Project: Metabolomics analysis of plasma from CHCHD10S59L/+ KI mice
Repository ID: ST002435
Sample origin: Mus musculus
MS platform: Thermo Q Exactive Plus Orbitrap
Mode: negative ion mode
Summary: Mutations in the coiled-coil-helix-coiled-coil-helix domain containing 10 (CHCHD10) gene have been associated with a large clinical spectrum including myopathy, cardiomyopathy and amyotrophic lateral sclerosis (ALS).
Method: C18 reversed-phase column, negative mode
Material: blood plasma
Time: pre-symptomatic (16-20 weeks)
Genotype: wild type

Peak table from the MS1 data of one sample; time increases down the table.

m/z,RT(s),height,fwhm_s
114.987,39,6.8e5,3
118.965,39,6.8e5,4
678.811,39,6.1e5,1
438.865,39,5.4e5,2
200.880,39,5.0e5,3
314.862,39,5.0e5,2
665.781,39,4.8e5,2
681.758,39,4.7e5,2
218.982,39,4.2e5,3
166.924,39,4.2e5,3
694.789,39,3.7e5,2
452.845,39,3.4e5,2
389.887,39,3.3e5,2
386.940,39,3.2e5,2
516.898,39,2.9e5,2
159.981,39,2.8e5,4
808.769,39,2.6e5,1
612.770,39,2.6e5,2
574.779,39,2.3e5,2
590.756,39,2.2e5,1
244.892,39,2.1e5,3
795.739,39,2.1e5,1
634.839,39,2.0e5,1
296.882,39,2.0e5,2
568.823,39,1.9e5,2
649.804,39,1.6e5,2
348.941,39,1.6e5,3
388.938,39,1.5e5,2
504.881,39,1.5e5,1
289.889,39,1.4e5,3
263.931,39,1.4e5,2
538.825,39,1.4e5,1
811.716,39,1.3e5,2
704.736,39,1.2e5,1
650.816,39,1.2e5,1
454.840,39,1.2e5,2
558.800,39,1.2e5,1
596.793,39,1.1e5,2
305.927,39,1.1e5,2
391.885,39,1.1e5,2
392.889,39,1.1e5,2
779.761,39,1.1e5,1
215.868,39,6.5e5,3
197.902,39,5.2e5,25
217.865,39,4.3e5,3
292.930,39,4.1e5,2
262.931,39,3.5e5,2
244.964,39,3.3e5,2
130.965,39,3.3e5,3
264.928,39,2.1e5,2
231.909,39,2.0e5,3
387.941,39,1.8e5,1
199.899,39,1.6e5,25
150.946,39,1.4e5,3
159.859,39,1.4e5,3
470.905,40,7.1e5,1
632.818,40,6.7e5,1
227.894,40,4.4e5,24
398.826,40,3.4e5,1
600.862,40,3.0e5,1
382.849,40,1.8e5,1
136.931,40,1.5e5,2
762.774,40,1.3e5,1
161.947,40,1.2e5,4
268.869,40,6.4e5,1
603.811,40,4.7e5,1
489.829,40,4.7e5,1
473.852,40,4.6e5,1
557.817,40,4.3e5,1
619.788,40,4.2e5,1
133.923,40,3.9e5,2
340.947,40,3.8e5,1
145.923,40,3.6e5,3
343.894,40,3.4e5,1
433.874,40,3.4e5,2
541.840,40,3.3e5,1
100.925,40,3.2e5,5
102.987,40,3.1e5,3
752.806,40,3.0e5,4
586.822,40,3.0e5,1
176.951,40,2.8e5,3
388.876,40,2.6e5,2
618.787,40,2.5e5,1
314.874,40,1.9e5,1
376.895,40,1.9e5,1
624.856,40,1.7e5,2
97.930,40,1.4e5,1
456.864,40,7.4e5,1
408.934,40,6.5e5,1
706.821,40,5.9e5,1
427.859,40,5.5e5,1
774.809,40,4.4e5,1
411.882,40,3.8e5,1
690.844,40,3.7e5,1
420.842,40,3.7e5,2
654.808,40,3.4e5,1
495.846,40,3.4e5,1
722.796,40,3.1e5,1
336.856,40,3.0e5,1
790.782,40,2.2e5,1
444.882,40,2.0e5,1
404.843,40,2.0e5,2
476.922,40,1.9e5,1
410.932,40,1.9e5,1
526.849,40,1.8e5,1
501.863,40,1.7e5,2
100.932,40,1.7e5,7
488.829,40,1.6e5,1
232.915,40,1.4e5,2
479.868,40,1.4e5,1
314.924,40,1.4e5,3
728.813,40,6.7e5,2
712.838,40,6.2e5,2
628.874,40,5.9e5,1
796.799,40,5.6e5,2
184.915,40,4.3e5,2
780.825,40,4.2e5,2
608.812,40,3.3e5,1
744.787,40,3.3e5,2
102.956,40,3.1e5,2
696.861,40,2.8e5,1
563.834,40,2.3e5,1
848.813,40,2.2e5,1
507.877,40,2.1e5,2
246.936,40,2.1e5,2
594.838,40,2.0e5,1
342.873,40,2.0e5,1
297.901,40,2.0e5,3
382.912,40,1.7e5,3
540.824,40,1.7e5,2
562.883,40,1.4e5,2
472.832,40,1.4e5,1
760.759,40,1.3e5,2
260.916,40,1.2e5,2
511.820,40,1.2e5,1
498.917,41,6.7e5,2
718.856,41,6.4e5,2
566.904,41,4.9e5,2
439.889,41,3.7e5,2
676.800,41,3.4e5,2
328.904,41,2.8e5,3
812.772,41,2.7e5,3
634.892,41,2.5e5,2
455.863,41,2.4e5,3
864.785,41,2.2e5,3
398.886,41,1.9e5,3
412.865,41,1.9e5,3
381.863,41,1.8e5,3
303.913,41,1.5e5,5
343.906,41,1.5e5,3
449.850,41,1.4e5,4
517.837,41,1.4e5,3
828.746,41,1.3e5,1
702.880,41,1.1e5,2
802.818,41,6.2e5,2
786.843,41,3.4e5,2
387.876,41,3.0e5,8
548.840,41,2.8e5,3
464.878,41,2.8e5,2
532.865,41,2.7e5,3
708.823,41,1.8e5,2
819.794,41,1.8e5,2
820.794,41,1.7e5,4
692.847,41,1.2e5,1
854.831,41,1.2e5,2
616.828,41,2.9e5,3
779.820,41,2.3e5,3
751.806,41,2.1e5,2
810.804,41,2.0e5,2
742.817,41,1.9e5,2
238.932,41,1.9e5,2
776.809,41,1.8e5,2
784.798,41,1.7e5,1
826.777,41,1.5e5,2
847.806,41,1.4e5,2
844.797,41,1.3e5,3
805.825,41,1.1e5,2
410.867,42,6.2e5,4
745.826,42,2.2e5,3
523.850,42,1.4e5,3
836.810,42,1.3e5,1
342.880,42,1.3e5,2
768.823,42,1.3e5,2
478.854,42,7.3e5,3
818.792,42,7.2e5,2
766.778,42,5.7e5,3
531.871,42,2.4e5,3
829.787,42,2.3e5,3
813.813,42,2.3e5,3
312.926,42,2.0e5,2
792.784,42,1.9e5,2
463.883,42,1.8e5,3
480.853,42,1.6e5,4
771.832,42,1.3e5,1
698.791,42,5.7e5,3
630.803,42,5.1e5,3
258.918,42,4.9e5,3
834.765,42,4.7e5,2
724.874,42,3.4e5,6
562.815,42,3.2e5,3
753.813,42,3.1e5,2
821.800,42,2.7e5,2
761.800,42,2.4e5,2
803.781,42,2.3e5,3
714.765,42,2.3e5,3
855.794,42,2.2e5,2
792.861,42,1.5e5,6
864.282,42,1.3e5,2
784.753,42,1.1e5,2
787.807,42,3.6e5,2
795.794,42,3.4e5,2
768.777,42,2.4e5,3
727.807,42,2.3e5,2
685.824,42,2.2e5,2
700.789,42,2.0e5,3
494.827,42,1.9e5,3
735.794,42,1.1e5,3
838.275,42,1.1e5,2
719.819,43,2.4e5,3
850.739,43,2.3e5,3
850.815,43,1.9e5,5
811.768,43,1.6e5,4
770.786,43,1.5e5,4
113.018,43,1.2e5,3
767.780,43,1.2e5,2
782.752,43,2.9e5,3
863.781,43,2.3e5,3
837.773,43,2.2e5,3
833.298,43,2.2e5,5
677.838,43,1.9e5,2
777.773,43,1.8e5,3
791.317,43,1.7e5,4
711.833,43,1.5e5,3
774.839,43,1.5e5,3
646.777,43,1.5e5,3
693.812,43,1.3e5,1
736.791,43,1.2e5,3
680.847,43,2.6e5,4
809.838,43,1.5e5,4
632.801,43,1.3e5,4
826.810,43,3.2e5,5
769.787,43,2.5e5,3
853.748,43,1.6e5,3
783.331,43,1.5e5,4
866.245,43,1.4e5,2
800.305,43,1.3e5,2
832.796,44,6.3e5,4
808.835,44,6.4e5,6
799.802,44,4.2e5,5
858.802,44,3.0e5,3
706.854,44,1.8e5,5
637.823,44,7.8e5,4
822.763,44,6.4e5,3
696.821,44,6.1e5,4
815.776,44,5.7e5,3
640.819,44,1.9e5,3
646.854,44,1.8e5,5
782.283,44,1.7e5,2
572.831,44,1.5e5,3
213.085,44,1.4e5,6
471.899,44,1.4e5,3
783.829,44,1.4e5,3
656.886,45,6.9e5,6
212.921,45,5.2e5,3
748.834,45,3.8e5,4
266.939,45,3.1e5,4
84.989,45,2.4e5,9
419.885,45,1.3e5,3
655.797,45,1.2e5,2
790.814,45,5.1e5,4
866.789,45,4.9e5,4
864.744,45,4.8e5,3
714.841,45,4.0e5,5
731.317,45,3.2e5,2
532.793,45,2.9e5,3
678.802,45,2.5e5,3
849.272,45,2.4e5,4
504.843,45,1.8e5,2
723.330,45,1.8e5,2
534.791,45,1.6e5,2
713.296,45,1.6e5,3
145.050,45,1.5e5,2
847.725,45,1.5e5,2
705.309,45,1.3e5,4
689.336,45,1.1e5,4
448.832,45,7.6e5,3
815.278,45,3.9e5,3
816.822,45,3.7e5,2
799.305,45,3.7e5,3
765.310,45,3.2e5,2
807.291,45,3.2e5,4
697.821,45,3.1e5,3
670.814,45,3.0e5,3
763.763,45,2.7e5,1
774.297,45,2.1e5,4
298.881,45,2.1e5,2
867.292,45,2.0e5,4
724.781,45,2.0e5,2
754.729,45,2.0e5,2
789.272,45,2.0e5,3
656.792,45,1.5e5,5
825.310,45,1.4e5,5
808.743,45,1.2e5,3
780.783,45,7.4e5,4
296.883,45,6.4e5,3
754.775,45,5.3e5,2
820.718,45,5.1e5,3
712.795,45,4.3e5,3
796.757,45,4.1e5,3
752.730,45,3.9e5,3
781.284,45,3.4e5,2
838.736,45,2.9e5,3
380.844,45,2.9e5,2
741.851,45,2.7e5,2
684.742,45,2.4e5,3
654.840,45,2.2e5,5
823.266,45,2.2e5,3
757.323,45,2.1e5,4
865.246,45,1.8e5,2
831.252,45,1.5e5,2
834.299,45,1.5e5,5
64.226,45,1.3e5,5
770.749,45,1.3e5,3
689.837,46,7.5e5,4
722.827,46,6.4e5,4
807.789,46,5.8e5,4
830.751,46,5.3e5,3
782.828,46,3.7e5,5
857.258,46,3.7e5,2
822.717,46,3.1e5,3
602.779,46,3.0e5,3
173.104,46,3.0e5,3
739.303,46,2.9e5,3
129.962,46,2.8e5,3
762.763,46,2.7e5,2
662.828,46,2.7e5,2
773.297,46,2.5e5,4
816.775,46,2.5e5,4
450.830,46,2.4e5,3
728.769,46,2.3e5,2
747.291,46,2.3e5,3
846.725,46,2.1e5,2
241.092,46,1.9e5,3
697.323,46,1.9e5,1
791.772,46,1.8e5,3
708.807,46,1.7e5,3
732.317,46,1.2e5,4
833.796,46,3.5e5,4
841.284,46,2.6e5,3
824.766,46,2.0e5,3
142.995,46,1.3e5,3
222.049,46,2.1e5,4
859.804,46,1.8e5,5
163.940,46,1.1e5,2
112.953,46,1.5e5,5
523.850,46,1.3e5,2
679.884,46,1.3e5,2
371.901,47,3.7e5,2
391.959,47,2.6e5,2
527.934,47,2.2e5,1
543.910,47,1.8e5,2
611.896,47,1.4e5,2
652.923,47,4.9e5,2
132.922,47,4.2e5,2
199.033,47,3.7e5,3
307.998,47,3.6e5,2
380.973,47,3.3e5,3
552.987,47,2.9e5,2
240.010,47,2.8e5,2
736.885,47,2.8e5,2
375.985,47,2.7e5,2
704.937,47,2.6e5,2
804.873,47,2.2e5,2
116.920,47,2.2e5,2
459.948,47,2.1e5,2
323.972,47,1.9e5,2
144.922,47,1.9e5,2
767.843,47,1.9e5,2
239.065,47,1.7e5,1
292.003,47,1.5e5,1
751.870,47,1.2e5,2
449.850,47,1.2e5,3
595.900,47,1.1e5,1
568.961,47,6.4e5,2
479.919,47,6.3e5,2
584.935,47,5.8e5,2
516.947,47,5.7e5,2
485.000,47,4.6e5,2
720.911,47,4.5e5,2
636.949,47,4.1e5,2
615.894,47,3.5e5,2
699.856,47,3.4e5,2
600.909,47,3.1e5,2
668.897,47,3.0e5,2
579.855,47,2.7e5,2
772.924,47,2.2e5,2
156.027,47,2.1e5,3
683.882,47,2.0e5,2
856.886,47,1.8e5,2
464.933,47,1.7e5,2
